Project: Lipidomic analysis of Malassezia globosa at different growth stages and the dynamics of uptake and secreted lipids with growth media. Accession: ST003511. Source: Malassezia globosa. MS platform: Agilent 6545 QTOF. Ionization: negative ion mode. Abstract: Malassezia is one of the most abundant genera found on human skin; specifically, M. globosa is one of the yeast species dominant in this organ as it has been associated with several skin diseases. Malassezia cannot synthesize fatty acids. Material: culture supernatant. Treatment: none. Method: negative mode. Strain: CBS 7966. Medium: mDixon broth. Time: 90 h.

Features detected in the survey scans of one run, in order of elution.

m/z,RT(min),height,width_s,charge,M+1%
105.017,2.92,1.2e3,3,-,-
249.021,2.94,1.2e3,3,-,-
248.024,2.95,1.1e3,6,-,-
161.005,2.95,1.0e3,3,-,-
171.831,2.95,1.9e3,3,-,-
149.004,2.95,1.1e3,2,-,-
247.027,2.96,1.2e3,4,-,-
225.794,2.96,1.2e3,3,-,-
130.996,2.98,1.2e3,5,-,-
177.017,2.98,1.0e3,4,-,-
179.015,3.00,1.0e3,2,-,-
797.559,3.00,1.4e3,3,1,55
284.270,3.00,1.1e3,2,-,-
116.025,3.01,1.3e3,3,-,-
175.021,3.01,9.9e2,8,-,-
361.259,3.02,1.6e3,4,-,-
497.098,3.02,1.4e3,3,-,-
499.095,3.04,1.1e3,5,1,49
369.276,3.05,1.4e3,4,-,-
854.579,3.07,1.5e3,4,1,60
854.581,3.08,1.6e3,4,1,54
342.267,3.09,1.7e3,4,-,-
797.559,3.10,9.5e2,5,-,-
132.013,3.10,1.9e3,2,-,-
157.872,3.10,1.0e3,6,-,-
104.997,3.11,9.7e2,1,-,-
249.022,3.12,1.5e3,4,-,-
149.004,3.15,1.1e3,3,-,-
180.924,3.15,1.2e3,2,-,-
255.233,3.17,1.2e3,2,-,-
165.906,3.17,9.6e2,3,-,-
121.041,3.17,9.5e2,15,-,-
233.010,3.18,1.1e3,4,-,-
257.213,3.20,1.5e3,5,-,-
160.008,3.20,1.1e3,4,-,-
132.013,3.20,2.4e3,2,-,-
246.027,3.24,1.1e3,2,-,-
281.250,3.24,9.7e2,1,-,-
109.041,3.25,1.2e3,4,-,-
105.017,3.27,1.3e3,5,-,-
175.003,3.27,1.1e3,4,-,-
297.245,3.29,2.5e3,5,1,29
247.024,3.30,1.2e3,9,-,-
1055.867,3.30,1.1e3,22,-,-
388.254,3.30,9.5e2,5,-,-
1053.869,3.31,1.2e3,27,-,-
325.258,3.31,9.7e2,4,-,-
171.832,3.33,1.9e3,3,-,-
291.197,3.34,2.5e3,5,-,-
247.026,3.35,1.0e3,6,-,-
295.229,3.37,1.9e3,5,-,-
264.967,3.40,1.1e3,5,-,-
219.029,3.41,1.2e3,11,-,-
175.022,3.41,1.1e3,8,-,-
284.268,3.42,1.3e3,16,-,-
421.297,3.43,2.2e3,3,1,28
375.292,3.43,1.0e3,4,-,-
187.003,3.45,9.4e2,5,-,-
107.025,3.45,1.3e3,6,-,-
221.025,3.46,1.3e3,2,-,-
395.293,3.47,1.1e3,6,-,-
297.245,3.48,9.6e2,4,-,-
161.004,3.50,1.1e3,4,-,-
149.004,3.51,9.4e2,4,-,-
312.256,3.53,1.0e3,5,-,-
368.283,3.53,2.0e3,2,-,-
337.259,3.55,1.1e3,5,-,-
233.009,3.56,1.1e3,3,-,-
129.021,3.58,1.3e3,4,-,-
350.271,3.60,1.0e3,4,-,-
155.874,3.62,1.3e3,2,-,-
218.031,3.62,1.0e3,7,-,-
220.027,3.63,1.2e3,10,-,-
174.025,3.63,1.1e3,2,-,-
362.271,3.65,2.3e3,4,-,-
176.020,3.68,1.2e3,6,-,-
247.025,3.70,1.0e3,5,-,-
246.027,3.71,1.0e3,6,-,-
295.229,3.72,1.4e3,3,-,-
473.097,3.73,2.2e3,4,1,23
355.265,3.73,1.1e3,3,-,-
647.501,3.73,1.3e3,3,-,-
400.270,3.74,2.5e3,4,1,34
426.249,3.74,2.0e3,2,-,-
397.234,3.74,1.6e3,4,-,-
475.095,3.74,1.9e3,5,-,-
425.270,3.74,1.3e3,4,-,-
469.278,3.74,1.1e3,4,-,-
380.243,3.75,1.7e3,5,1,34
109.041,3.75,1.4e3,6,-,-
399.274,3.75,1.0e3,5,-,-
648.506,3.75,1.0e3,2,-,-
426.265,3.76,1.9e3,4,1,36
268.265,3.76,1.4e3,3,-,-
313.292,3.76,1.1e3,4,-,-
593.315,3.76,9.5e2,2,-,-
139.007,3.76,9.4e2,4,-,-
348.232,3.76,1.9e3,4,1,36
451.308,3.76,1.8e3,4,1,34
370.215,3.76,1.1e3,4,-,-
